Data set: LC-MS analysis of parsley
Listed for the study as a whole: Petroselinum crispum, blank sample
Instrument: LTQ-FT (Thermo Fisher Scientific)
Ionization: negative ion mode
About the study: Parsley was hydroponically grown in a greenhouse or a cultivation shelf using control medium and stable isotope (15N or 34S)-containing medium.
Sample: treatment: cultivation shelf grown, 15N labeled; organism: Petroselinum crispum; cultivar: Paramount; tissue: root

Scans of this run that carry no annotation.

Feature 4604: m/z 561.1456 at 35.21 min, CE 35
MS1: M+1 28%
193.0138/44
275.0928/44
309.1803/163
431.4701/15
443.3964/19
469.2734/16
471.1553/17
517.3069/999
541.3106/35
543.2374/108

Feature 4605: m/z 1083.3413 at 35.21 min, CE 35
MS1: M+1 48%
519.7050/193
722.3658/100
813.4916/125
835.8550/235
947.6302/750
950.2278/739
966.5833/999
1066.3542/577

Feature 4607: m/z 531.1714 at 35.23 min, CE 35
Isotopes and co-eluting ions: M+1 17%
191.1177/54
233.0767/147
293.1677/999
319.1909/81
441.2202/108
469.2332/67
473.2958/99
487.2091/76
495.4162/65
513.2515/196

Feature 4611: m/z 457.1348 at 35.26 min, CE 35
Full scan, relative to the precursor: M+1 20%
163.0653/999
190.9184/19
233.1608/80
293.1832/170
411.2343/27
421.2660/16
435.1189/10
439.1157/31

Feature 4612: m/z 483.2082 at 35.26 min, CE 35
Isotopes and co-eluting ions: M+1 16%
161.0523/215
175.0177/260
259.1016/288
307.1652/651
351.3827/352
365.1807/325
369.3176/275
423.1914/892
437.3455/343
465.3527/999

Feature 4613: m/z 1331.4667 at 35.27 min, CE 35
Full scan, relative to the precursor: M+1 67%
1242.9949/324
1312.5323/999

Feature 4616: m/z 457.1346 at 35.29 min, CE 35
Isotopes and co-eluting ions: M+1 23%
163.0083/999
233.0945/79
293.2068/192
337.0932/20
371.1794/19
396.2627/17
411.4269/37
413.2342/22
421.2220/17
439.2824/26

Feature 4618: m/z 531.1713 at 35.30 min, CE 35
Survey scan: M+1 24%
233.1512/138
237.0849/94
293.1089/999
309.1194/39
440.8578/58
441.6788/63
469.4120/74
473.1633/122
486.8984/41
513.2766/148

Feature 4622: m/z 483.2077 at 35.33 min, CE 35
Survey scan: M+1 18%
157.0443/200
160.9387/206
174.9676/355
307.2767/999
351.2298/372
403.3566/340
423.0056/506
437.2592/936
447.3558/225
465.3674/817

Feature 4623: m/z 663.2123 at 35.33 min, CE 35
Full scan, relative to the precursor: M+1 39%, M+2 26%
195.1489/237
221.1572/317
243.1245/429
305.0478/442
339.1632/626
381.2091/999
399.2717/494
618.8318/499
619.4985/868
645.2733/828

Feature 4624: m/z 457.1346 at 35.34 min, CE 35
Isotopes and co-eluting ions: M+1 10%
162.9933/999
191.0352/27
233.0812/101
261.9532/13
293.0779/178
411.2254/48
413.0457/24
421.2435/13
438.3196/14
439.3939/31

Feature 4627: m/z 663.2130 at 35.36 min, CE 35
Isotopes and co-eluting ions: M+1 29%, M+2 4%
219.0681/430
243.0344/356
305.1750/443
321.0258/310
381.0427/999
399.1448/412
465.2046/310
483.1280/317
619.3223/581
645.3506/395

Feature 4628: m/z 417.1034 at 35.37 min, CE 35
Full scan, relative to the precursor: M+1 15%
151.0033/246
151.9742/443
152.9659/100
163.0577/194
176.9720/94
179.0661/189
241.1349/999
267.1306/81
285.1808/495
399.1163/121

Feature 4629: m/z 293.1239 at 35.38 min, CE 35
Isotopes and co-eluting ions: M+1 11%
88.9843/23
100.9497/45
113.0060/77
118.9606/38
130.9830/999
142.8729/18
173.0745/63
178.9601/22
221.0813/22
249.1115/29

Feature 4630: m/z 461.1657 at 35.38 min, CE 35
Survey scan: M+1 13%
146.0064/27
161.0546/24
164.1832/35
179.1476/585
235.1190/18
293.0943/21
355.1973/12
365.2216/10
415.0906/999
443.1235/32

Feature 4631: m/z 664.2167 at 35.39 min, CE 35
201.0572/403
221.0307/408
243.1452/537
304.9659/558
339.0263/393
381.2590/409
382.1017/540
503.3381/999
521.4276/428
645.3454/557

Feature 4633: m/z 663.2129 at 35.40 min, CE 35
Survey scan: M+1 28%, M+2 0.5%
201.0977/262
242.9791/333
305.1329/424
321.0988/320
339.1488/613
381.1754/999
441.1143/353
464.9966/298
485.0874/366
645.1030/401

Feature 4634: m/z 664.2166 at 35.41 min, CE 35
219.0074/237
221.0589/287
243.0843/240
305.1375/453
339.0901/510
381.2465/999
483.2778/231
503.4355/378
505.3901/325
645.3948/579

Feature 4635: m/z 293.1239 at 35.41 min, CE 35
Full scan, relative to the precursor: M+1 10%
88.9063/25
100.9266/62
112.9509/75
119.0129/29
127.0292/18
130.9910/999
143.0090/26
173.1066/67
178.9159/18
249.0915/23

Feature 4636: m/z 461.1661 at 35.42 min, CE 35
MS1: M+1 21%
146.0887/25
161.0290/41
164.1884/22
179.1188/589
213.0862/27
234.9855/27
415.2473/999
441.2759/12
443.2196/32

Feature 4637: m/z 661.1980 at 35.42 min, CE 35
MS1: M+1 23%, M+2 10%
221.0576/332
335.2950/266
379.1795/999
484.5582/317
499.1664/590
501.2755/362
517.1865/497
617.1367/633
642.2017/277
643.4088/410

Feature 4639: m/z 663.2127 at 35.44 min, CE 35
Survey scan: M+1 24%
201.1120/601
305.1291/693
339.0681/633
381.1282/891
382.1355/999
399.1327/482
503.3901/603
619.4542/600
645.3151/542
646.3462/719

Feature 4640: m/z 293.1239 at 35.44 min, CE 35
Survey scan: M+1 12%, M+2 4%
85.0003/17
88.8866/38
100.9337/52
112.8756/46
118.9126/35
131.0699/999
143.0460/25
173.0380/51
178.9048/24
249.1572/22

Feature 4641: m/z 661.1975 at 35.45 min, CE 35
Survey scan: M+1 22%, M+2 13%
221.1067/212
335.1146/235
379.2162/999
438.9968/208
499.4724/829
515.2675/243
517.3426/730
617.4280/354
642.4852/588
643.4904/449

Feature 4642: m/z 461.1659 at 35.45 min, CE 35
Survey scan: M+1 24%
145.9892/23
161.0688/29
164.0820/33
179.0848/472
293.2549/13
373.2185/11
415.1259/999
417.3957/18
443.3413/18

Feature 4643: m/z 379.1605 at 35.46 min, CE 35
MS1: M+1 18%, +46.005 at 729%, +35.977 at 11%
112.9447/110
131.0431/240
148.9565/999
178.9890/167
191.0703/285
217.0675/127
220.7844/116
246.9987/249
250.8130/105
361.2065/174

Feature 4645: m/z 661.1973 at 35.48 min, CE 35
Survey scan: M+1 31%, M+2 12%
193.1044/252
220.9337/557
379.0500/866
481.2495/414
484.4156/421
485.2999/340
499.2467/999
517.5206/399
615.3950/358
617.2087/856

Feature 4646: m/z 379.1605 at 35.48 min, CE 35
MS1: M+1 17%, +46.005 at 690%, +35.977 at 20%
130.9944/222
142.9669/95
148.9481/999
160.9603/132
179.0392/201
191.0412/243
220.8773/105
247.0427/185
293.0994/107
361.2366/103

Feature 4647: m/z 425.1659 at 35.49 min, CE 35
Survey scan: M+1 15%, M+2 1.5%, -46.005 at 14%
174.9243/52
249.2117/37
250.2331/19
337.2881/15
366.4059/16
379.4199/155
380.2885/999
383.1918/14
407.2082/51
408.2084/43

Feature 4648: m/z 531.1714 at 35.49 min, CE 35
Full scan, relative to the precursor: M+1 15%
191.1271/81
219.1726/26
233.0657/156
237.0625/74
293.2026/999
455.2834/35
473.2385/88
485.1697/50
487.2597/46
513.2968/95

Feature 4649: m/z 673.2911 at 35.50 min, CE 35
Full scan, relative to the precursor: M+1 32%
293.1645/194
455.2425/122
485.1673/32
553.1891/59
575.2303/999
655.2891/10

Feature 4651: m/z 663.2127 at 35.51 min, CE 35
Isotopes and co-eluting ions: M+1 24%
221.0956/54
341.2283/118
459.2272/122
485.3528/88
503.2831/999
505.4017/279
521.3123/160
575.2941/54
621.4302/153
647.4207/112

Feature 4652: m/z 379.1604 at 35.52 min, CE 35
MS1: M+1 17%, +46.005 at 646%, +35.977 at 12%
112.9814/130
130.9457/250
148.9460/999
160.8713/166
178.9420/151
191.0784/422
220.9757/157
250.7994/189
293.1423/129
361.3673/125

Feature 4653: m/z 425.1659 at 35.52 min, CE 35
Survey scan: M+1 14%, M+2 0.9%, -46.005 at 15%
157.0699/24
161.0374/55
175.9816/16
250.2328/51
362.2663/23
364.2798/20
366.0246/17
380.2033/999
407.1747/24
408.2601/91

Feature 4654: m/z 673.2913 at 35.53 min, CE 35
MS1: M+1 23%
293.1903/350
455.3141/97
473.2794/12
485.3459/22
553.1945/81
575.1658/999
585.3661/15
593.2447/15
654.9249/32
655.5540/21

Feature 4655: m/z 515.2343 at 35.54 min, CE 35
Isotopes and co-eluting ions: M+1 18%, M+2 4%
359.3760/49
423.4126/150
427.4891/50
435.2568/65
453.1556/51
469.3557/999
471.2631/185
477.4680/75
479.1891/184
495.4119/54

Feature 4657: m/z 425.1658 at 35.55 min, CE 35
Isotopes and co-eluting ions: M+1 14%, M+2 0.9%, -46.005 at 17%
174.9495/17
249.2261/43
364.1040/19
365.2827/21
366.3379/22
378.2296/21
380.0988/999
382.2711/26
407.2751/83
408.2345/107

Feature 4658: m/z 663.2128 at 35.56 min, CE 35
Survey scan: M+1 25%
341.2535/198
383.1105/89
459.3644/149
477.2686/102
485.3399/120
503.3199/999
505.3347/350
521.4505/155
621.1979/256
647.2460/119

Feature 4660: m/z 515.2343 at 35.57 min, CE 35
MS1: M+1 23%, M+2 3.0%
231.0654/61
353.3719/131
411.3404/67
423.3854/179
441.2349/70
451.4245/67
469.3375/999
471.1864/338
495.2961/76
497.2806/101

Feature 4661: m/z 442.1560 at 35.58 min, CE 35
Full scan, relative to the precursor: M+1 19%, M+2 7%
251.9637/190
271.7076/460
279.1754/665
344.9356/350
346.0810/470
348.2883/327
380.0551/421
394.9847/534
396.1250/593
423.1498/999

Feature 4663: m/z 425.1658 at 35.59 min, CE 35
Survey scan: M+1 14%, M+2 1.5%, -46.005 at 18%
379.3124/999

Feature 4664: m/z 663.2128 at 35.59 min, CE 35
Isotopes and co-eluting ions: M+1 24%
304.9445/96
341.2427/196
381.2982/98
459.4080/158
485.1446/121
503.2541/999
505.3513/389
521.2920/184
621.2785/197
646.7947/153

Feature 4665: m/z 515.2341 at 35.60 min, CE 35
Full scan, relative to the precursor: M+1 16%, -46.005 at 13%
185.1821/52
293.1030/49
423.3781/198
440.3406/60
463.1029/51
467.4191/87
469.3085/999
471.2438/350
479.3234/193
505.9422/64

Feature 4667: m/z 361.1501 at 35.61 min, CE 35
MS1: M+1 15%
118.9645/40
137.0104/181
163.0333/333
178.9862/74
181.1881/56
183.2270/133
293.3018/118
301.3253/48
315.1549/44
343.2082/999

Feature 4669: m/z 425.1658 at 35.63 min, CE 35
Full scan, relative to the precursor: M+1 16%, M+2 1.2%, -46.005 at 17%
379.2201/999

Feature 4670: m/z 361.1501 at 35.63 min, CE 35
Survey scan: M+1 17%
115.0025/122
118.9599/119
136.9970/195
142.9745/62
163.1310/289
179.0143/97
181.0404/151
183.0663/123
293.1967/147
343.2288/999

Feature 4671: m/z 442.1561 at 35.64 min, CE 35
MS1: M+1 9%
219.0874/504
237.1306/368
279.2062/999
280.2770/249
303.2418/283
320.9026/168
361.3298/239
396.1077/179
404.9170/393
423.2703/520

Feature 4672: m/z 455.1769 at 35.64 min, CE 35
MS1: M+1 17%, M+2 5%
175.0371/239
279.2170/354
335.2383/414
337.1630/139
379.3948/215
393.2375/362
395.1676/541
409.0920/186
411.2763/279
437.2446/999

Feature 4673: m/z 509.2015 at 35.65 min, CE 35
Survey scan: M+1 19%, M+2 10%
215.1096/112
339.3205/299
347.1500/68
373.1897/999
379.3188/118
425.0758/117
449.2783/129
463.1908/768
465.1262/207
491.1819/182

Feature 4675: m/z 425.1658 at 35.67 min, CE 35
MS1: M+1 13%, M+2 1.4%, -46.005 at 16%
379.2129/999

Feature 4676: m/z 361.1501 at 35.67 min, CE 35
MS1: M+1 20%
113.0466/210
137.0569/461
142.9775/152
163.1097/947
179.0327/324
180.9787/221
183.1164/297
199.1581/209
293.1506/218
343.2220/999

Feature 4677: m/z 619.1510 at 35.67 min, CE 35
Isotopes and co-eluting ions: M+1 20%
240.9243/12
415.3098/19
516.1893/18
529.0271/12
538.2145/23
572.4089/17
573.2880/17
575.3306/999
600.1660/14
601.3036/45

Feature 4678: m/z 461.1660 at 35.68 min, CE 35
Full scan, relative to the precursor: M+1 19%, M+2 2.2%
146.9133/20
162.0827/65
179.1483/449
180.1371/249
364.0406/31
374.1104/27
415.2209/686
416.1266/999
417.9175/45
443.4002/25

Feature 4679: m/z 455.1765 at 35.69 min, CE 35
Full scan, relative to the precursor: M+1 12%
156.9890/133
175.0141/323
279.2784/355
289.2539/125
293.1462/250
335.2135/282
393.3141/285
395.1835/731
411.1810/197
437.2539/999

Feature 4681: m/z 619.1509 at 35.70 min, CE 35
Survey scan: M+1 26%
257.0992/16
308.1912/12
529.2144/15
531.3961/15
547.4664/17
573.1960/11
575.2704/999
596.6738/12
600.9993/31

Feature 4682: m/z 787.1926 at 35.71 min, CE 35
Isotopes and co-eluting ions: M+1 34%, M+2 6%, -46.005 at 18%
451.1878/268
463.4733/237
491.2458/222
603.7515/246
625.2670/999
713.2865/287
743.4491/859
755.1852/408
769.0560/589
778.4974/307

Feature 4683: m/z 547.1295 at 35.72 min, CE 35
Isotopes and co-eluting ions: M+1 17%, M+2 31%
273.1674/31
309.3319/30
367.2468/32
397.2189/88
415.2360/29
503.1655/999
505.2244/38
507.2802/39
511.1680/69
529.2896/43

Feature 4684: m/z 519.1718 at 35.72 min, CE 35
193.0898/822
234.9549/131
269.1145/97
337.1375/305
343.2272/999
355.0966/157
423.1411/294
475.2098/786
483.3194/405
501.2032/415

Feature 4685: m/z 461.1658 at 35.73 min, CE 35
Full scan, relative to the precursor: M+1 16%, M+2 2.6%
146.9608/46
161.9988/36
179.0487/382
180.0786/269
217.9988/47
219.9495/26
415.0608/261
416.2052/999
426.2068/30
444.1047/54

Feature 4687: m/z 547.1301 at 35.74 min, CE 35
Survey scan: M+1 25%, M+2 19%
397.2104/51
411.4016/12
443.0428/14
467.5419/11
503.2198/999
503.9489/18
511.0759/19
527.4085/18
529.1053/27
529.7835/18

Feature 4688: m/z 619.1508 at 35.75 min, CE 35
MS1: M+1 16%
421.2861/13
443.3641/13
556.0993/13
575.2523/999
601.3135/55

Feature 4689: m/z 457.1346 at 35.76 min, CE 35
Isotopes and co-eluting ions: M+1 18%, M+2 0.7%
161.0585/44
162.9758/999
163.9712/158
205.0114/112
206.0851/41
281.2185/31
293.1444/27
325.0966/135
326.1851/44
439.1878/33

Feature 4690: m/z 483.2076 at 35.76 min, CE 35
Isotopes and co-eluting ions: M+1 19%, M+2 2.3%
156.9015/249
160.9877/174
175.0889/516
307.3174/999
351.2217/409
403.3635/225
423.2496/789
447.2415/310
465.3199/856
466.3854/228

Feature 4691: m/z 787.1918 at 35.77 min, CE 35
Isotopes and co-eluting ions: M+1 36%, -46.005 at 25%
424.3406/390
461.3508/358
499.1401/999
529.1998/408
611.0477/370
625.1986/780
742.4375/409
743.2906/491
768.2480/327
769.3968/395

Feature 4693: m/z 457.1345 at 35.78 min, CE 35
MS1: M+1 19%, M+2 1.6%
160.9536/65
162.9826/999
164.0205/263
205.0909/119
206.1367/48
281.0490/31
293.0264/24
325.0863/113
326.2016/70
413.1252/22

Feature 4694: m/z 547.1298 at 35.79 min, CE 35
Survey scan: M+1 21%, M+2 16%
397.1868/57
457.2088/10
459.2200/16
501.2272/23
503.1863/999
505.3196/17
511.0530/52
517.2346/15
529.2405/37

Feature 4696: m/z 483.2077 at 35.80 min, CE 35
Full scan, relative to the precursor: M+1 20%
157.0290/140
161.0684/250
174.9585/299
307.2458/990
351.2705/274
352.3614/247
403.2853/137
423.3318/797
424.4091/166
465.2774/999

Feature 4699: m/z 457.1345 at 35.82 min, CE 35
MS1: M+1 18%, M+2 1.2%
160.9545/60
162.9693/999
163.9484/129
205.0477/124
206.1261/27
281.1495/22
325.1187/125
326.1177/31
413.2739/35
439.2244/22

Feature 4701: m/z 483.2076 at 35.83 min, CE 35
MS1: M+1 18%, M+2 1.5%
156.9996/184
161.0406/200
174.9641/370
307.2060/999
308.2457/135
351.2452/271
365.3326/131
423.3690/655
447.2840/171
465.2714/844

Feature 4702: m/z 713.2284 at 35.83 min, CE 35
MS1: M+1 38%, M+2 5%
312.1547/122
327.2511/999
337.1365/371
375.1990/195
523.2662/98
663.1446/90
669.5036/94
681.3951/110
694.5964/125
695.3082/185

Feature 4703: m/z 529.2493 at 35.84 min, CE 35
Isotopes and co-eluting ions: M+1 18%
285.3172/86
323.2452/469
363.1953/86
413.2134/180
448.7113/93
449.4240/95
483.2818/999
483.9568/82
485.2644/157
493.2773/217

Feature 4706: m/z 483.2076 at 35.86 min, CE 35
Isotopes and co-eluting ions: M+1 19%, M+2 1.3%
156.9049/184
161.0360/248
175.0400/256
307.1985/905
351.2731/369
403.2943/224
423.3091/999
437.2895/310
447.2955/249
465.3246/919

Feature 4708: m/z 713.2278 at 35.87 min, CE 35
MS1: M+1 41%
312.1109/115
319.1785/92
327.3057/999
337.2087/359
375.1472/178
523.4061/85
533.3006/134
668.4893/85
669.4297/79
695.1496/445

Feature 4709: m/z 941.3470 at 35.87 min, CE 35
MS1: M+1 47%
457.3107/172
482.2216/231
483.3927/999
511.2531/223
745.3718/279
779.3403/96
851.1710/93
897.1417/201
921.6342/111
923.6400/130

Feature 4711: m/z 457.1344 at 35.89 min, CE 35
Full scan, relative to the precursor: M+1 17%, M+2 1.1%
133.0345/27
160.9462/78
162.9807/999
204.9955/125
281.0233/31
293.2212/22
295.1249/23
325.1991/203
337.2672/27
413.3051/22

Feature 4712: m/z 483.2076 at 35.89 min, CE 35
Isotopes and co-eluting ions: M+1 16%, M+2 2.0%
156.9665/205
160.9666/340
174.8814/356
307.2946/999
351.4075/477
365.2573/201
403.3300/147
423.2090/485
437.2608/223
465.2984/676

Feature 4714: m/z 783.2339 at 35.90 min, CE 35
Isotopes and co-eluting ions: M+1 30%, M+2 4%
325.2244/145
437.0103/170
457.2662/999
608.6019/135
619.9574/199
694.0294/260
737.1865/526
738.4600/255
739.2454/276
765.5500/111

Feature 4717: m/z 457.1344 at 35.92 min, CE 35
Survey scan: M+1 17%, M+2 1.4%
132.9992/18
160.9232/45
162.9841/999
187.0470/20
205.1106/166
281.0583/46
293.2196/23
325.1888/127
413.2859/37
439.2767/37

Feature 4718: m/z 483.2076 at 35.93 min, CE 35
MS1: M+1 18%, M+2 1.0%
158.9049/85
161.1260/162
174.9769/271
307.2574/999
347.2630/79
351.2656/99
365.2228/95
403.2284/176
423.2173/743
465.2650/630

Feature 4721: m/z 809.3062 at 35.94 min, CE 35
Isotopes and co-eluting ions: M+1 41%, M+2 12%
325.1779/192
341.0051/93
351.0775/83
480.4636/95
482.3336/103
483.3614/999
765.1739/205
784.5440/168
789.4504/202
791.1984/229

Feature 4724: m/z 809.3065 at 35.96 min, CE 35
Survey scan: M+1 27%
325.1416/132
351.2753/170
457.3901/192
481.5089/134
482.2465/249
483.4083/999
645.2930/174
764.6293/490
790.5219/268
791.3417/211

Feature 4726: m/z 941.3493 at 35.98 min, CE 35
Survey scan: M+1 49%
457.2079/447
481.3086/180
483.3207/999
563.3621/96
745.1516/130
825.8257/98
895.4046/178
897.5109/81
905.0788/105
910.5192/86

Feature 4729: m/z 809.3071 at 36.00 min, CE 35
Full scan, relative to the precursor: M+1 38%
309.1276/166
325.2671/284
351.2282/296
481.2354/270
482.3000/434
483.4247/999
772.8130/233
790.8428/251
791.6592/232
801.1468/108

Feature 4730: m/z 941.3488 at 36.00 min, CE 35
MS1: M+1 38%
457.2867/270
482.4462/63
483.3876/999
484.5870/46
601.5474/45
745.2847/46
755.2967/47
792.9708/51
881.8005/96
897.2995/94

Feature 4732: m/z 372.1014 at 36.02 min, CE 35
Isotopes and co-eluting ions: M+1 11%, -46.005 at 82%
163.1673/225
164.0629/338
167.0760/324
168.0814/286
177.8885/58
311.9581/47
325.3753/94
326.2227/999
336.1765/60
354.1894/83

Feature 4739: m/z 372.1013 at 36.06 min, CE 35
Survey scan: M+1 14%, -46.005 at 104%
152.0226/111
153.0481/114
163.0136/89
164.0977/429
166.9922/670
168.0324/545
250.8790/93
326.0991/999
328.1730/81
354.2837/107

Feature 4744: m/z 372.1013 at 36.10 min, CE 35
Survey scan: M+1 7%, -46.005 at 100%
126.9215/67
152.0488/50
152.9710/231
163.1484/586
163.9573/342
166.9948/821
167.9474/999
326.0472/984
328.1724/49
354.1394/82

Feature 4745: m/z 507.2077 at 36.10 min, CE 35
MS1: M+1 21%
163.0671/142
173.0689/97
175.0992/144
325.2104/999
389.2830/98
427.3690/143
447.3628/504
460.3360/236
461.3366/164
489.2801/586

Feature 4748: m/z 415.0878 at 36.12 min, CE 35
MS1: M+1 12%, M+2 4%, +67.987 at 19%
137.0809/219
167.0733/220
209.0960/248
235.0900/999
241.1070/289
251.0923/518
253.1709/603
369.1299/466
371.1689/554
397.2806/681

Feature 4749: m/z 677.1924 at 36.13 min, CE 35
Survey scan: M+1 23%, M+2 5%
633.3630/999
657.7502/14
658.5585/11
659.3923/28

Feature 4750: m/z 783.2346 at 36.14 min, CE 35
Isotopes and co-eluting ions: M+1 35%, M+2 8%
457.2300/999
458.2741/521
621.2236/119
650.2917/581
678.5546/115
738.4709/213
740.0761/262
753.4924/227
762.3535/424
767.0688/157

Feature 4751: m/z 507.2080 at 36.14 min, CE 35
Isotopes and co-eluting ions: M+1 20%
162.9786/114
174.9799/103
325.1663/999
445.3018/70
447.2342/330
460.2167/72
461.2955/281
463.3188/125
488.5003/64
489.4059/322

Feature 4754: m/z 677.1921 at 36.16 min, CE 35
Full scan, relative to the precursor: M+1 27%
241.0426/11
309.2630/14
511.3510/11
543.2642/15
561.4412/17
633.2845/999

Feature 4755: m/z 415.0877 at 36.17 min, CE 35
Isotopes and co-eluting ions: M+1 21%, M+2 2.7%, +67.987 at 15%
136.9031/347
191.1113/258
209.0773/370
235.0633/580
240.9775/384
250.9356/388
253.0744/249
369.2019/766
371.3457/999
397.1782/724

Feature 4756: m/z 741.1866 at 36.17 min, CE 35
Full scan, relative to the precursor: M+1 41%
253.1950/207
388.1326/218
414.8882/755
441.1639/199
579.4159/795
639.2554/483
661.4449/209
695.3083/199
697.3810/999
723.4286/797

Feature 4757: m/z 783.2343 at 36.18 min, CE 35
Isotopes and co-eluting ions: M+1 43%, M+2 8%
334.2752/168
457.1827/603
458.2610/999
517.4335/174
544.4821/125
559.5285/160
644.4431/179
662.3085/219
697.4572/130
739.3244/110

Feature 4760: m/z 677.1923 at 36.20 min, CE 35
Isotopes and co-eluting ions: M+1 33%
451.1725/12
497.1251/10
513.3149/10
633.3814/999
659.3035/17

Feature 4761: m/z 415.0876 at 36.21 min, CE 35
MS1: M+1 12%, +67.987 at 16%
209.0773/999
235.0309/840
241.0441/294
251.0886/850
253.0179/615
295.0821/363
327.1392/214
369.1657/608
371.0945/686
397.1858/389

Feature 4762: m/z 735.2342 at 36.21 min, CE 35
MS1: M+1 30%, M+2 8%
305.0727/14
467.4080/14
527.1949/23
545.0743/24
573.4393/21
618.7978/13
631.3264/421
649.3117/761
689.2600/66
691.2449/999

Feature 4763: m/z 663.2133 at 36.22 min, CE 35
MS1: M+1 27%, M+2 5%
221.1139/779
411.2636/149
423.4223/156
457.5267/179
458.3887/149
501.1046/999
503.2448/336
504.4933/150
618.6393/166
620.3598/226

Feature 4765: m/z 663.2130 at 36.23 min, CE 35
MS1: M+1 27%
221.0915/999
322.8456/215
457.5085/330
475.1002/332
501.2282/826
503.2646/394
519.4421/400
603.7576/328
618.8958/210
645.2588/430

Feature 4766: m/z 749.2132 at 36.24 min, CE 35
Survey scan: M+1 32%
220.9716/106
304.8005/113
381.1982/156
399.1516/60
423.1572/89
441.1496/64
527.0392/50
645.1668/47
705.1946/999
731.2225/54

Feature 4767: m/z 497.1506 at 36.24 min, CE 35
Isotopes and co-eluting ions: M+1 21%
173.1363/59
245.0200/10
275.1819/47
335.1263/221
437.4127/23
451.6619/10
453.3056/999
479.4067/27

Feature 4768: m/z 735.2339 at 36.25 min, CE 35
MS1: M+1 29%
304.8528/18
442.9600/26
527.2829/44
545.1760/23
631.2150/311
649.2518/689
673.2227/41
689.4105/44
691.1866/999
717.4494/23

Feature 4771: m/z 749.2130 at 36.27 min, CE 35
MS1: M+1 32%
220.9503/86
381.2252/213
423.2180/59
441.3181/51
442.8810/89
465.2098/60
526.4982/45
663.3337/70
687.2746/68
705.1855/999

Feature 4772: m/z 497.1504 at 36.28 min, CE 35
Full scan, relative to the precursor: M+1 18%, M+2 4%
173.0838/93
178.9650/13
244.8261/16
275.1642/52
335.1010/283
451.4323/13
453.2862/999

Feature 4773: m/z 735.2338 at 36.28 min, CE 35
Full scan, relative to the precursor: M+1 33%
305.0636/19
443.3375/18
469.2282/34
631.2365/283
649.3586/722
673.3896/19
689.5120/17
690.6467/67
691.2509/999
717.4614/66

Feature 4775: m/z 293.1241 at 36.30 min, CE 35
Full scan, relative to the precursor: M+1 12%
84.8864/14
88.9728/38
100.8617/65
112.9821/99
118.9033/33
130.9905/999
143.0523/28
173.0634/99
179.0628/18
203.1192/16

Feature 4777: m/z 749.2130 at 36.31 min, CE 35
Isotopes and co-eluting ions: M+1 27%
220.9940/92
304.9308/78
381.1509/189
423.3571/75
441.3145/55
442.7334/57
465.1936/55
663.3757/51
687.1547/48
705.2015/999

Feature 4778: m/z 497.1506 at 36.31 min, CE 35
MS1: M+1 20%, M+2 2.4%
173.1104/170
179.1831/13
244.8943/29
275.0727/121
317.2266/12
335.1928/500
451.2975/14
453.2336/999
478.3260/11
479.3397/23

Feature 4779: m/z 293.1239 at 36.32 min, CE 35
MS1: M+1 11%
88.9878/26
100.9499/52
112.9693/73
118.9684/44
126.9667/21
130.9941/999
143.1144/20
173.0221/41
179.0342/19
203.1529/21

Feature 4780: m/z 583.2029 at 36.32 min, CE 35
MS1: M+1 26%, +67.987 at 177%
297.2165/45
315.1681/39
345.1739/503
357.3222/36
375.1056/999
407.3676/18
507.0043/197
536.7598/211
537.4578/68
547.2844/16

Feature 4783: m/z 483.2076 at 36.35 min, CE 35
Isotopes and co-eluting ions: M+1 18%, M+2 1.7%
157.0270/112
160.9676/209
174.9828/295
307.2600/999
365.1885/158
423.2458/673
424.3548/108
447.4335/186
465.3169/518
466.3374/150

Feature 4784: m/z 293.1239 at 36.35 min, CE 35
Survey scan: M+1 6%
84.9571/22
89.0337/36
100.9815/50
112.9795/86
118.9540/40
131.0199/999
143.0521/30
172.9955/75
185.1369/21
221.1747/26

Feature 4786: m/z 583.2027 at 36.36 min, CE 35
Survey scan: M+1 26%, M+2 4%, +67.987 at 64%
297.2714/31
315.3431/23
345.0984/444
357.3467/25
375.0044/999
507.2486/185
536.0855/17
536.9330/167
539.3108/18
565.3840/18

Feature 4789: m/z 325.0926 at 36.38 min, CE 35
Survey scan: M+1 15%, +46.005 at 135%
119.0725/69
162.9835/999

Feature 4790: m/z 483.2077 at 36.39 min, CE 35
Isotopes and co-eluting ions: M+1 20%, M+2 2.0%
156.9196/178
161.0257/161
174.9657/440
307.3050/891
308.1711/132
403.2762/127
423.2981/533
424.1581/213
447.3603/155
465.2713/999

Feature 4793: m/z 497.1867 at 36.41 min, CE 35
173.1033/145
215.0445/12
244.9947/15
275.1699/97
335.2236/381
453.2484/999
479.0327/12
